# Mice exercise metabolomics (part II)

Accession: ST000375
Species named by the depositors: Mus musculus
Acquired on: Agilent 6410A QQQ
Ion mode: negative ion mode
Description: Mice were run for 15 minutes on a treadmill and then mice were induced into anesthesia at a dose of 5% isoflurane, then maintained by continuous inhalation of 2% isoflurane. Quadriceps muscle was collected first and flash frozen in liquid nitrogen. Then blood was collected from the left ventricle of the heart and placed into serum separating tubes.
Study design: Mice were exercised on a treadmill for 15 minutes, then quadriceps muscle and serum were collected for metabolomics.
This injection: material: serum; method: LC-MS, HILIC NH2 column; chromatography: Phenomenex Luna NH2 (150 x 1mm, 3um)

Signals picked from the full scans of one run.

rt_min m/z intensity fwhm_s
1.78 136.937 1.2e3 22
1.78 663.354 1.1e3 11
1.78 488.267 9.5e2 6
1.78 277.054 9.4e2 7
1.78 275.108 8.8e2 15
1.78 174.063 8.5e2 9
1.78 437.109 8.0e2 5
1.78 360.145 7.3e2 12
1.78 176.985 7.2e2 21
1.78 234.006 6.7e2 11
1.80 423.098 1.7e3 10
1.80 390.135 1.5e3 8
1.80 333.111 1.3e3 8
1.80 372.136 1.0e3 11
1.80 304.066 1.0e3 21
1.80 545.291 9.8e2 12
1.80 253.023 9.7e2 6
1.80 425.094 9.3e2 7
1.80 170.835 8.9e2 17
1.80 255.827 8.8e2 8
1.80 172.836 8.2e2 9
1.80 291.103 7.7e2 15
1.80 689.355 7.5e2 13
1.80 460.239 6.8e2 15
1.82 263.059 1.9e3 11
1.82 136.895 1.7e3 11
1.82 486.250 1.3e3 8
1.82 501.266 1.2e3 20
1.82 444.243 9.7e2 19
1.82 450.110 9.3e2 8
1.82 416.268 8.5e2 17
1.82 461.273 8.4e2 9
1.82 318.070 8.3e2 15
1.82 458.224 7.5e2 10
1.82 598.156 7.2e2 11
1.82 473.265 6.9e2 4
1.82 665.333 6.7e2 10
1.83 487.284 2.2e3 19
1.83 250.981 1.7e3 16
1.83 317.098 1.6e3 12
1.83 503.274 1.6e3 18
1.83 389.124 1.5e3 7
1.83 233.926 1.5e3 17
1.83 209.935 1.4e3 69
1.83 529.286 1.1e3 15
1.83 424.103 9.9e2 9
1.83 367.071 8.7e2 5
1.83 192.071 8.3e2 12
1.83 257.821 7.4e2 13
1.83 357.000 6.9e2 13
1.85 470.258 2.2e3 17
1.85 234.925 1.6e3 16
1.85 194.909 1.6e3 14
1.85 250.984 1.5e3 16
1.85 174.957 1.1e3 17
1.85 168.839 8.1e2 8
1.85 173.959 8.0e2 18
1.85 364.891 7.8e2 17
1.85 292.893 7.6e2 14
1.85 268.904 7.5e2 14
1.87 287.914 1.3e3 18
1.87 794.951 1.2e3 5
1.87 433.300 1.2e3 5
1.87 177.040 9.9e2 5
1.87 519.271 8.4e2 11
1.87 694.961 8.2e2 7
1.87 377.090 7.0e2 7
1.87 135.897 6.8e2 11
1.88 160.843 2.3e3 12
1.88 744.954 1.1e3 5
1.88 132.872 1.1e3 15
1.88 284.272 8.6e2 12
1.88 214.919 7.8e2 17
1.88 624.321 7.4e2 14
1.88 447.265 6.9e2 6
1.90 208.071 7.3e2 32
1.92 513.295 1.3e3 18
1.92 635.356 1.1e3 19
1.92 488.279 9.3e2 12
1.92 285.098 8.4e2 6
1.93 515.286 1.3e3 14
1.93 444.238 7.4e2 18
1.95 623.321 1.5e3 17
1.95 622.323 1.4e3 15
1.95 951.573 1.1e3 11
1.95 435.170 9.5e2 12
1.95 334.147 8.5e2 11
1.95 116.964 7.3e2 17
1.95 675.529 6.8e2 19
1.97 365.246 1.6e3 14
1.97 224.948 6.9e2 9
1.98 263.055 1.1e3 14
2.00 222.951 1.4e3 20
2.00 437.298 1.1e3 23
2.00 630.560 9.9e2 14
2.00 703.563 8.7e2 14
2.00 751.649 8.4e2 11
2.00 367.239 6.9e2 17
2.02 396.347 2.1e3 21
2.02 623.573 2.0e3 21
2.02 585.343 1.7e3 15
2.02 535.521 1.5e3 12
2.02 595.542 1.0e3 16
2.02 703.570 8.9e2 12
2.03 308.297 2.1e3 12
2.03 338.337 1.9e3 10
2.03 651.606 9.7e2 17
2.03 278.153 7.8e2 17
2.03 880.022 7.2e2 48
2.05 591.580 1.2e3 10
2.05 390.818 6.8e2 15
2.07 253.093 1.3e3 23
2.07 246.941 1.1e3 14
2.07 300.931 7.8e2 8
2.08 284.268 1.9e3 21
2.08 223.134 1.7e3 17
2.08 239.061 1.3e3 32
2.08 201.802 6.7e2 21
2.10 435.173 8.9e2 28
2.10 313.081 6.9e2 13
2.12 165.042 1.2e3 30
2.12 186.973 1.1e3 16
2.12 325.019 7.1e2 5
2.13 123.013 1.4e3 15
2.17 417.071 1.1e3 17
2.17 365.247 9.4e2 23
2.17 164.837 8.2e2 10
2.18 235.179 7.1e2 16
2.28 193.052 1.1e3 15
2.28 223.028 1.1e3 29
2.28 314.907 7.5e2 9
2.30 354.858 6.7e2 6
2.32 270.798 7.9e2 9
2.33 243.181 7.0e2 13
2.35 627.560 8.9e2 12
2.37 1033.989 8.2e2 24
2.37 727.996 7.2e2 28
2.38 171.138 1.9e3 35
2.38 268.800 1.5e3 17
2.38 270.796 1.2e3 10
2.38 144.067 1.2e3 22
2.38 394.279 1.1e3 11
2.38 437.294 9.1e2 5
2.38 150.886 7.0e2 16
2.40 390.826 1.3e3 16
2.40 266.803 1.0e3 15
2.40 1031.980 9.5e2 15
2.40 352.854 9.5e2 25
2.40 211.132 9.3e2 7
2.40 392.823 8.4e2 18
2.40 135.894 7.4e2 18
2.42 248.043 1.0e3 18
2.42 314.905 9.5e2 7
2.42 276.934 9.1e2 13
2.42 331.919 8.7e2 18
2.42 198.956 8.0e2 42
2.43 116.929 1.7e3 12
2.43 257.925 1.5e3 18
2.43 329.922 8.9e2 20
2.43 241.219 7.7e2 12
2.43 272.935 7.0e2 9
2.45 92.928 1.5e3 21
2.45 198.953 1.0e3 17
2.45 94.925 1.0e3 19
2.45 705.993 9.7e2 46
2.45 386.820 9.7e2 26
2.45 152.883 8.7e2 18
2.45 260.918 8.1e2 22
2.45 329.092 7.7e2 16
2.45 422.791 6.9e2 14
2.45 424.791 6.7e2 11
2.47 332.916 1.6e3 14
2.47 855.979 1.6e3 20
2.47 388.825 1.4e3 16
2.47 806.989 9.4e2 109
2.47 983.994 7.1e2 22
2.47 431.090 6.7e2 9
2.48 273.154 2.0e3 8
2.48 121.030 1.8e3 30
2.48 291.184 1.1e3 7
2.48 259.920 1.1e3 14
2.48 138.020 9.3e2 14
2.48 415.170 7.4e2 6
2.48 115.040 7.2e2 30
2.48 431.179 6.8e2 8
2.50 236.179 2.2e3 8
2.50 129.093 1.8e3 46
2.50 412.979 8.5e2 5
2.50 357.125 7.7e2 13
2.52 302.984 1.5e3 6
2.52 185.154 6.8e2 54
2.53 694.958 1.6e3 6
2.53 234.004 1.3e3 4
2.53 649.072 9.4e2 4
2.55 487.293 7.8e2 9
2.57 790.539 2.0e3 6
2.57 644.958 1.7e3 7
2.57 230.989 8.4e2 7
2.57 580.968 7.4e2 5
2.58 199.170 1.4e3 70
